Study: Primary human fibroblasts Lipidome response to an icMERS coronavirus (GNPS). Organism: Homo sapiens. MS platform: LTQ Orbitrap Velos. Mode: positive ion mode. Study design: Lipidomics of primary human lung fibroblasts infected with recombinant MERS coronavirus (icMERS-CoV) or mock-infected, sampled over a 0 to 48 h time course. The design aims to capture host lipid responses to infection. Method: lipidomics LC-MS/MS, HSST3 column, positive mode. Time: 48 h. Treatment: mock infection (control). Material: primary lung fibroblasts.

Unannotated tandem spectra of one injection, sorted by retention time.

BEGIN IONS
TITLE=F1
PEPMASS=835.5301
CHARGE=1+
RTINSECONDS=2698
650.590 100
817.652 19
748.706 16
776.725 12
750.572 9
649.658 8
357.223 7
818.589 6
355.052 6
356.122 5
475.256 5
184.135 5
497.373 5
759.659 4
775.739 4
651.602 4
799.717 4
END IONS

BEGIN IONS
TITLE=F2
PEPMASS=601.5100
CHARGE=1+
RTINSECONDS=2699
314.299 100
315.282 64
313.299 57
583.579 22
584.579 11
270.259 6
269.294 6
470.506 5
593.173 4
END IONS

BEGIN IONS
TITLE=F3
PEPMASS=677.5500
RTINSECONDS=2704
184.073 100
185.076 28
186.077 12
END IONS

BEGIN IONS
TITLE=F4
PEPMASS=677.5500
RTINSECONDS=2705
184.063 100
185.050 33
659.650 18
186.007 15
621.445 5
555.471 5
END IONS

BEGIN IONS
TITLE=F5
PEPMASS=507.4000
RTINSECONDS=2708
489.535 100
471.554 10
490.496 9
448.509 6
461.473 5
449.436 5
475.450 5
451.383 4
END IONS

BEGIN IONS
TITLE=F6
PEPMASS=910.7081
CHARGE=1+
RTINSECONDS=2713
650.618 100
651.624 15
648.632 14
649.614 13
892.691 11
725.757 9
339.335 9
893.864 8
875.786 7
283.127 6
367.322 6
284.927 6
340.310 6
628.610 6
575.642 5
850.648 5
668.673 5
432.315 5
627.635 5
878.751 5
825.756 4
564.401 4
852.655 4
752.614 4
563.455 4
823.605 4
END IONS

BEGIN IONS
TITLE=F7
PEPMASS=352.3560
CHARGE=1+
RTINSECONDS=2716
334.352 100
296.370 89
282.295 67
335.343 56
268.320 52
254.289 48
198.211 37
184.160 30
142.156 24
310.383 24
212.267 24
128.159 20
114.022 18
294.333 17
316.375 16
265.280 12
222.165 10
251.286 10
165.213 9
153.165 7
149.185 7
212.902 7
164.034 7
137.181 6
317.306 6
221.209 6
238.191 6
233.257 6
END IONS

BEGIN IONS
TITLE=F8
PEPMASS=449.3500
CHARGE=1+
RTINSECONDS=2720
431.488 100
291.211 62
290.225 62
141.135 58
142.145 48
309.221 33
289.230 30
391.483 28
99.092 23
308.241 21
143.171 13
307.330 13
100.135 11
123.087 9
389.369 7
432.405 7
430.482 5
151.098 5
165.123 5
149.071 5
433.262 4
109.089 4
179.156 4
393.414 4
END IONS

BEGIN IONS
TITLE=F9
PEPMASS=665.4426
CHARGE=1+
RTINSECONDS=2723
607.449 100
609.479 79
647.617 73
541.593 38
608.548 29
605.632 27
646.710 25
648.578 18
540.641 18
553.450 16
589.675 15
630.719 11
184.058 10
591.548 9
577.560 9
563.592 8
465.455 7
633.502 6
459.389 6
629.676 6
535.739 5
631.759 5
533.376 5
593.626 5
602.636 5
628.589 5
567.620 5
491.583 4
END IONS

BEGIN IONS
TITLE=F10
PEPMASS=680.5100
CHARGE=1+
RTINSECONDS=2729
184.083 100
185.072 25
423.411 24
340.373 10
186.064 10
424.411 8
END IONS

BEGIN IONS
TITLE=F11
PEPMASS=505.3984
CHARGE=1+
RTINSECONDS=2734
487.409 100
447.508 12
405.443 10
469.568 9
449.454 9
361.424 7
448.452 6
470.375 6
415.092 6
488.560 6
281.109 6
403.737 4
389.431 4
255.172 4
380.361 4
END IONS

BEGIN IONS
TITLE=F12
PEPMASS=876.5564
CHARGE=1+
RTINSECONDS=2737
858.853 100
691.806 82
859.865 81
621.785 51
816.854 49
817.708 47
818.645 32
789.912 21
547.404 19
761.805 18
764.733 16
846.706 16
803.851 14
814.797 13
775.550 13
529.046 12
786.310 12
861.100 12
649.821 11
788.886 11
843.921 11
832.597 11
759.071 11
489.177 11
861.893 11
726.801 10
800.574 10
627.040 10
END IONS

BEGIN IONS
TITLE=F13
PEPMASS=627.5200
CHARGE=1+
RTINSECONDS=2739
340.307 100
314.345 71
341.327 66
339.318 45
609.552 8
270.258 5
315.083 5
571.471 5
END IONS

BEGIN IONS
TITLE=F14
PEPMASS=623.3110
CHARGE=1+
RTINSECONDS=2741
606.208 100
267.245 55
322.034 30
567.407 27
604.583 6
END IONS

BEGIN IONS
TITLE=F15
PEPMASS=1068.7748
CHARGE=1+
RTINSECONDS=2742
283.262 100
227.200 97
255.231 48
END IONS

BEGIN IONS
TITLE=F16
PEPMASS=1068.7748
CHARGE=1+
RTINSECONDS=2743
283.261 100
227.180 34
255.247 30
1051.783 14
END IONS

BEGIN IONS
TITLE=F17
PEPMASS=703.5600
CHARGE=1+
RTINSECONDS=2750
184.014 100
185.002 26
685.614 12
186.004 7
684.611 6
END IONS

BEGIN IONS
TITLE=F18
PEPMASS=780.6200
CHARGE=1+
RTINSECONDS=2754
227.200 100
255.231 100
184.073 66
185.077 13
186.077 5
END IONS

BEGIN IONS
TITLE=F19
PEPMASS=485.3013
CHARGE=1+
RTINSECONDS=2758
467.459 100
466.528 56
468.542 27
429.454 18
449.452 14
359.318 11
427.432 9
425.493 8
428.524 7
453.451 6
443.513 6
312.374 5
149.136 5
475.841 5
457.408 4
452.524 4
233.214 4
440.786 4
217.220 4
220.261 4
END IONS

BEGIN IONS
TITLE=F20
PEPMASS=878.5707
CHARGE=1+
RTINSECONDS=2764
860.710 100
861.748 57
791.612 55
846.698 26
679.602 25
623.734 23
820.672 23
819.778 21
818.681 20
286.987 19
281.233 15
842.839 14
769.786 13
855.913 13
748.520 12
651.693 11
737.341 11
871.886 10
510.248 10
807.795 10
694.534 10
598.678 9
625.526 9
792.581 9
844.833 8
632.492 8
601.509 8
618.796 8
END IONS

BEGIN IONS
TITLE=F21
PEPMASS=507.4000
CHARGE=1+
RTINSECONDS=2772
489.523 100
448.477 12
471.470 11
451.174 10
490.288 9
488.831 7
351.401 6
475.560 4
END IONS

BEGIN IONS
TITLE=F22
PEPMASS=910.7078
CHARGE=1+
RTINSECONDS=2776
283.018 100
285.022 52
284.021 44
650.509 14
184.073 11
340.289 10
649.501 9
628.531 9
283.261 7
255.230 7
648.505 7
227.202 5
341.292 4
265.006 4
339.287 4
END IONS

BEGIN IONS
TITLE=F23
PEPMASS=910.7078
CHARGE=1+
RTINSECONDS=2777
650.660 100
648.698 56
649.624 48
651.671 22
283.054 20
893.639 16
628.685 12
284.078 12
285.020 11
875.720 9
892.538 7
369.343 6
666.639 5
647.597 5
779.756 5
668.658 5
669.812 4
874.742 4
852.753 4
END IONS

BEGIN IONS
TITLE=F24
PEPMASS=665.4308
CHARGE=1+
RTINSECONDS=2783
647.421 100
591.358 76
541.477 55
535.295 50
497.243 36
540.475 29
553.306 27
146.982 19
479.231 15
184.073 12
149.059 11
207.138 9
495.264 8
419.400 7
609.378 5
340.322 5
185.077 5
END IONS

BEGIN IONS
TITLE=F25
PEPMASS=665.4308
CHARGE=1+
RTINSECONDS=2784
647.517 100
609.418 37
591.466 13
540.560 5
648.302 5
541.570 4
END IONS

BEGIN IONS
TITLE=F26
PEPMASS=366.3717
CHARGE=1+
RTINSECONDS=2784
366.376 100
97.101 73
331.335 52
135.117 50
95.085 48
111.117 47
114.091 44
349.346 41
109.101 41
121.101 38
149.132 37
128.107 32
100.076 28
123.117 26
163.148 24
142.122 24
111.080 23
125.096 21
139.111 21
97.065 19
107.085 19
156.138 17
125.132 17
153.127 16
177.163 16
170.154 14
137.132 13
191.179 13
END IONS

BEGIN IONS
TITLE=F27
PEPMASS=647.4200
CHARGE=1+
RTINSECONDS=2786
591.469 100
535.392 67
479.325 60
423.334 16
629.638 10
536.362 6
480.383 5
592.491 4
379.335 4
END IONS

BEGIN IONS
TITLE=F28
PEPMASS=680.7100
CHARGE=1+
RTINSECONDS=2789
184.073 100
185.076 28
186.077 13
END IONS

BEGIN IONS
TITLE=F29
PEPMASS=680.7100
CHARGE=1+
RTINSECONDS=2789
341.406 100
340.414 93
184.081 45
185.079 15
186.071 7
END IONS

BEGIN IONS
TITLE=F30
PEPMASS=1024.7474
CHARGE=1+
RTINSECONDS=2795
283.262 100
227.200 96
255.231 64
END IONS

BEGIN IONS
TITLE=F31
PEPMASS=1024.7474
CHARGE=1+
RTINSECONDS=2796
283.259 100
255.195 45
227.152 43
1007.809 12
END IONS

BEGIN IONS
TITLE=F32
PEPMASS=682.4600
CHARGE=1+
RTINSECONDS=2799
184.073 100
570.305 80
514.243 78
186.077 43
185.077 40
416.182 31
513.237 30
538.279 27
536.300 23
594.342 21
592.360 19
648.428 18
626.364 15
342.145 14
569.295 13
341.301 12
187.080 11
482.215 9
244.168 8
283.262 8
95.085 7
476.194 6
645.614 5
422.054 5
164.011 5
193.967 5
313.350 5
161.970 5
END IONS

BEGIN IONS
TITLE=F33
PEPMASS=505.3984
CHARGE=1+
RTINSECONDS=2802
487.509 100
407.388 8
488.478 8
445.546 7
421.453 6
449.248 5
447.486 4
390.403 4
END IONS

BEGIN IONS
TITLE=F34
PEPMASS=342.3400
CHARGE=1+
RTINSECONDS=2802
282.315 100
END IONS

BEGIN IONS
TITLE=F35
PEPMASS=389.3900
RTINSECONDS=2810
371.376 100
314.344 42
372.254 27
135.014 18
221.146 12
151.114 11
331.338 10
161.120 10
333.368 9
179.185 9
149.129 9
137.046 8
249.167 7
203.208 7
245.193 7
133.020 6
175.187 6
125.151 6
123.108 6
189.209 6
277.296 5
177.167 5
109.076 5
191.170 5
305.370 5
193.169 5
263.323 5
235.262 5
END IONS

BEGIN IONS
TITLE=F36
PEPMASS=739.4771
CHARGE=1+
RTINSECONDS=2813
680.578 100
184.064 82
185.050 11
556.631 7
598.611 7
679.629 7
721.617 6
END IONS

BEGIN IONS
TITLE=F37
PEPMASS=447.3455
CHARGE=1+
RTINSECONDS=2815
289.085 100
141.083 62
307.170 26
99.074 15
85.103 15
149.046 7
END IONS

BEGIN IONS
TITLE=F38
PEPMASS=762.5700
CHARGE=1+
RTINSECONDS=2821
184.073 100
603.533 12
185.076 11
621.544 10
339.288 10
265.252 5
END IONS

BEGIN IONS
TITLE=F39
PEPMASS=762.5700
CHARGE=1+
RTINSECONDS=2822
621.627 100
577.598 62
184.013 15
603.598 10
744.629 10
576.749 8
704.741 8
575.646 5
END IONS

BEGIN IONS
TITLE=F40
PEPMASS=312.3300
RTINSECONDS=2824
294.315 100
295.191 26
252.109 21
270.310 17
183.169 15
253.295 6
277.268 6
267.283 6
97.053 6
200.208 5
268.011 5
228.266 5
172.178 4
END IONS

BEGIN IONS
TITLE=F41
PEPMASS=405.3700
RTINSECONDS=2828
293.238 100
387.400 13
END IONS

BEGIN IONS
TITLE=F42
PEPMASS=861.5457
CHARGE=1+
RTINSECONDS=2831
601.556 100
843.636 53
676.634 43
776.660 30
844.772 27
829.782 22
801.858 18
523.355 14
802.712 11
345.350 11
774.638 8
298.942 8
505.309 7
803.742 7
605.511 7
676.009 7
602.539 6
825.814 5
727.707 5
824.449 5
575.448 4
818.422 4
END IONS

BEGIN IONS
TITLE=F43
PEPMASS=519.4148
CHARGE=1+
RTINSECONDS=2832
501.556 100
474.567 51
463.307 39
502.831 15
500.567 12
461.521 9
483.673 9
487.552 9
459.487 7
477.453 7
419.457 5
473.773 5
475.525 4
431.288 4
END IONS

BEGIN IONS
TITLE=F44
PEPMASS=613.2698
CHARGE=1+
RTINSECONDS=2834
596.328 100
239.211 51
340.192 44
595.676 23
339.371 17
327.340 14
357.113 7
358.184 7
356.133 6
594.718 5
341.348 5
END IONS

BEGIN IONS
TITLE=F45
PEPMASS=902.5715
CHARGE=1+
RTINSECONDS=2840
227.200 100
228.203 23
255.231 13
199.168 13
184.073 10
133.086 9
95.085 6
END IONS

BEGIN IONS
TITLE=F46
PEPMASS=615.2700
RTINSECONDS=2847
598.184 100
239.241 25
342.122 18
596.741 10
240.280 7
241.306 5
340.219 5
341.145 4
END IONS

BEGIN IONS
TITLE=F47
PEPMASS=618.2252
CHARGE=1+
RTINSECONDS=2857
618.226 100
520.578 5
109.101 4
283.258 4
123.116 4
338.132 3
602.230 2
408.193 2
358.771 2
168.005 2
377.376 2
493.937 2
316.186 2
161.088 2
309.922 2
340.293 2
END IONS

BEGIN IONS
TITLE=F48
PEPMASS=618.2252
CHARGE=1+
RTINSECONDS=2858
600.630 100
599.639 98
601.482 22
559.826 17
609.618 12
560.724 11
506.723 10
561.608 9
520.770 9
583.435 9
582.691 8
558.628 7
562.590 7
476.043 7
492.433 6
572.661 5
537.478 5
581.661 5
573.666 5
557.699 5
317.228 5
350.317 5
390.392 5
586.611 4
571.683 4
517.554 4
385.382 4
END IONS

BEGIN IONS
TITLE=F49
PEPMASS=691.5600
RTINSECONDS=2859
184.073 100
185.076 28
186.077 12
END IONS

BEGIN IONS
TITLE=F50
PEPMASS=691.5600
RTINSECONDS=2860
184.057 100
185.023 31
673.672 16
186.042 11
672.748 4
END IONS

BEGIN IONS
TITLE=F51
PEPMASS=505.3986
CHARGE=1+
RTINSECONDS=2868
487.559 100
473.552 27
488.481 14
449.463 13
496.982 12
445.384 8
459.540 6
281.165 6
241.254 5
475.655 5
403.476 4
END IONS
